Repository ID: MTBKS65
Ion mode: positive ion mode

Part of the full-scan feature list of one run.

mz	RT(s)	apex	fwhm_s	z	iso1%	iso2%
1080.886	227	5.2e3	11	-	-	-
265.954	228	2.7e4	17	-	-	-
609.238	228	2.4e4	63	-	-	-
810.341	228	1.5e4	10	-	-	-
540.612	228	1.4e4	10	-	-	-
379.038	228	7.8e3	46	-	-	-
818.898	228	5.3e3	21	-	-	-
267.951	230	2.6e4	6	-	-	-
304.642	230	2.4e4	8	-	-	-
609.230	230	8.7e3	8	-	-	-
154.001	230	6.9e3	8	-	-	-
376.031	231	6.7e3	14	-	-	-
267.951	237	3.6e4	9	-	-	-
818.413	237	3.2e4	9	2	87	-
1360.761	237	2.4e4	7	2	129	-
1115.054	237	2.2e4	11	2	84	-
304.634	237	2.1e4	9	2	24	-
405.196	237	1.6e4	9	2	33	-
540.612	237	1.6e4	7	3	119	-
380.032	237	1.5e4	25	-	-	-
405.447	237	1.3e4	7	-	-	-
641.271	237	1.2e4	11	1	33	-
304.646	237	1.1e4	24	-	-	-
269.948	237	1.1e4	7	-	-	-
236.182	237	1.1e4	7	-	-	-
834.408	237	1.0e4	9	-	-	-
405.209	237	1.0e4	15	-	-	-
405.201	237	9.9e3	9	2	55	-
561.843	237	9.2e3	203	-	-	-
377.041	237	8.7e3	138	-	-	-
405.451	237	7.5e3	7	-	-	-
1141.658	237	7.4e3	11	-	-	-
154.000	237	7.3e3	20	-	-	-
657.266	237	7.2e3	26	-	-	-
811.342	237	6.5e3	12	-	-	-
154.997	237	6.4e3	7	-	-	-
818.397	237	6.3e3	22	-	-	-
1120.729	237	6.2e3	22	-	-	-
570.325	237	5.9e3	7	-	-	-
223.617	237	5.7e3	7	-	-	-
818.369	237	5.4e3	7	-	-	-
265.954	239	2.9e4	21	1	12	15
810.454	239	1.5e4	9	2	74	-
1080.553	239	1.0e4	12	-	-	-
153.998	239	9.4e3	9	-	-	-
1101.768	239	8.2e3	23	-	-	-
405.460	239	8.1e3	9	-	-	-
1102.622	239	7.9e3	16	-	-	-
821.390	239	6.5e3	15	-	-	-
550.827	239	6.0e3	9	-	-	-
811.939	239	5.7e3	11	-	-	-
305.142	239	5.6e3	17	-	-	-
223.619	239	5.5e3	9	-	-	-
1081.221	239	5.3e3	31	-	-	-
265.954	250	1.3e4	9	-	-	-
380.033	251	1.1e4	10	1	23	-
1124.721	251	1.1e4	9	-	-	-
309.004	265	3.7e4	29	-	-	-
265.954	265	2.8e4	32	-	-	-
308.005	265	2.6e4	7	-	-	-
267.950	265	2.4e4	11	-	-	-
810.340	265	1.4e4	7	2	82	-
540.612	265	1.2e4	9	-	-	-
812.420	265	9.1e3	9	-	-	-
154.000	265	8.3e3	7	-	-	-
307.989	265	7.3e3	14	-	-	-
379.038	265	6.9e3	19	-	-	-
405.461	265	6.6e3	11	-	-	-
267.951	267	2.3e4	38	-	-	-
834.910	267	9.8e3	6	-	-	-
304.646	267	9.4e3	76	2	23	-
311.988	267	7.9e3	16	-	-	-
1080.555	267	6.9e3	17	-	-	-
153.998	267	6.5e3	7	-	-	-
811.902	267	6.4e3	14	-	-	-
269.948	267	5.6e3	24	-	-	-
1081.220	267	5.3e3	9	-	-	-
236.184	269	2.8e4	33	-	-	-
236.182	269	7.0e3	27	-	-	-
311.001	281	2.2e4	18	-	-	-
379.038	281	5.7e3	16	-	-	-
236.184	286	2.5e4	9	-	-	-
380.032	294	1.1e4	16	-	-	-
1101.616	296	7.1e3	28	-	-	-
311.001	297	2.7e4	25	-	-	-
308.004	297	2.0e4	10	1	9	-
810.339	297	8.8e3	9	1	42	-
380.032	304	9.2e3	7	-	-	-
309.004	307	2.2e4	14	1	11	-
236.184	311	2.2e4	8	-	-	-
267.951	311	1.3e4	17	-	-	-
304.642	313	1.8e4	7	-	-	-
380.032	313	1.0e4	8	-	-	-
810.341	313	7.3e3	14	2	84	-
154.001	313	5.6e3	21	-	-	-
379.038	313	5.3e3	31	-	-	-
312.997	321	6.9e3	8	-	-	-
376.038	324	3.9e4	13	-	-	-
236.184	324	3.0e4	41	-	-	-
309.004	333	2.1e4	9	1	8	-
309.004	337	2.4e4	17	1	6	101
267.951	337	1.8e4	39	-	-	-
304.646	337	6.8e3	43	-	-	-
818.397	337	5.3e3	33	-	-	-
380.032	338	1.0e4	25	-	-	-
1124.721	338	1.0e4	32	-	-	-
311.994	342	3.8e4	8	-	-	-
236.184	356	3.9e4	27	-	-	-
818.413	356	3.2e4	7	1	38	-
811.377	356	3.1e4	7	-	-	-
265.954	356	3.1e4	8	-	-	-
308.004	356	2.9e4	9	-	-	-
267.951	356	2.7e4	8	-	-	-
1362.263	356	1.7e4	7	-	-	-
405.196	356	1.6e4	7	2	35	-
810.938	356	1.5e4	9	-	-	-
1115.553	356	1.4e4	11	2	72	-
1101.620	356	1.2e4	19	-	-	-
308.006	356	1.1e4	7	-	-	-
812.419	356	9.0e3	11	-	-	-
811.877	356	8.6e3	8	-	-	-
579.270	356	7.6e3	11	-	-	-
405.201	356	7.6e3	7	2	75	-
829.389	356	7.2e3	32	-	-	-
269.948	356	7.0e3	8	-	-	-
305.136	356	5.7e3	12	-	-	-
818.897	356	5.5e3	8	-	-	-
154.000	356	5.4e3	30	-	-	-
1123.715	358	1.6e4	35	-	-	-
810.342	358	8.5e3	9	-	-	-
405.209	358	5.3e3	14	-	-	-
311.001	362	1.6e4	11	-	-	-
312.998	362	6.2e3	8	-	-	-
377.040	371	1.9e4	11	-	-	-
380.021	371	1.1e4	11	-	-	-
380.031	372	3.8e4	9	1	27	-
520.180	372	2.5e4	10	-	-	-
326.122	372	2.2e4	10	-	-	-
385.145	372	1.8e4	7	-	-	-
203.150	374	3.7e4	6	-	-	-
379.038	374	2.2e4	12	-	-	-
361.134	374	1.4e4	18	-	-	-
1190.436	378	3.7e4	6	-	-	-
162.558	378	2.2e4	13	-	-	-
1043.376	379	2.3e4	7	-	-	-
249.205	379	2.1e4	18	-	-	-
152.038	379	1.3e4	10	-	-	-
476.160	382	3.6e4	26	-	-	-
494.147	382	3.5e4	16	-	-	-
494.138	382	3.1e4	21	-	-	-
723.162	384	2.8e4	18	-	-	-
1066.315	384	2.7e4	15	-	-	-
1178.385	384	2.5e4	13	-	-	-
490.194	384	2.0e4	10	-	-	-
489.177	384	1.6e4	15	-	-	-
836.231	384	1.5e4	13	-	-	-
223.623	385	1.9e4	27	-	-	-
864.318	387	3.7e4	7	-	-	-
832.293	387	3.7e4	8	-	-	-
652.228	387	3.6e4	12	-	-	-
223.619	387	2.2e4	12	-	-	-
448.165	387	2.0e4	10	-	-	-
836.253	387	1.9e4	10	-	-	-
235.183	387	1.6e4	24	-	-	-
494.165	387	7.7e3	13	-	-	-
377.041	390	4.0e4	19	-	-	-
379.038	390	3.2e4	18	-	-	-
702.252	390	2.8e4	15	-	-	-
738.151	390	1.8e4	16	-	-	-
1044.314	390	1.7e4	13	-	-	-
180.073	390	1.5e4	17	-	-	-
222.097	391	3.2e4	24	-	-	-
223.624	391	1.8e4	20	-	-	-
490.184	391	1.7e4	10	-	-	-
249.206	393	3.6e4	18	-	-	-
475.176	393	3.5e4	26	-	-	-
381.086	393	3.2e4	16	-	-	-
965.331	393	2.8e4	9	-	-	-
383.077	393	2.6e4	14	-	-	-
361.145	393	1.7e4	18	-	-	-
610.297	396	8.6e3	20	-	-	-
495.157	397	2.6e4	5	-	-	-
1139.650	399	3.8e4	21	-	-	-
266.232	399	3.7e4	8	-	-	-
623.189	399	9.1e3	11	-	-	-
235.178	401	3.7e4	77	-	-	-
379.038	401	3.4e4	8	-	-	-
147.076	401	3.3e4	6	-	-	-
188.017	401	1.1e4	19	-	-	-
304.634	401	1.1e4	12	-	-	-
236.184	402	3.6e4	14	-	-	-
263.011	402	2.3e4	12	-	-	-
263.014	402	2.3e4	15	-	-	-
610.273	402	1.7e4	18	-	-	-
610.210	402	1.3e4	12	-	-	-
249.206	404	3.5e4	6	-	-	-
540.612	404	2.3e4	13	3	75	-
810.899	404	2.3e4	18	-	-	-
225.060	404	2.3e4	6	-	-	-
188.019	404	1.6e4	12	-	-	-
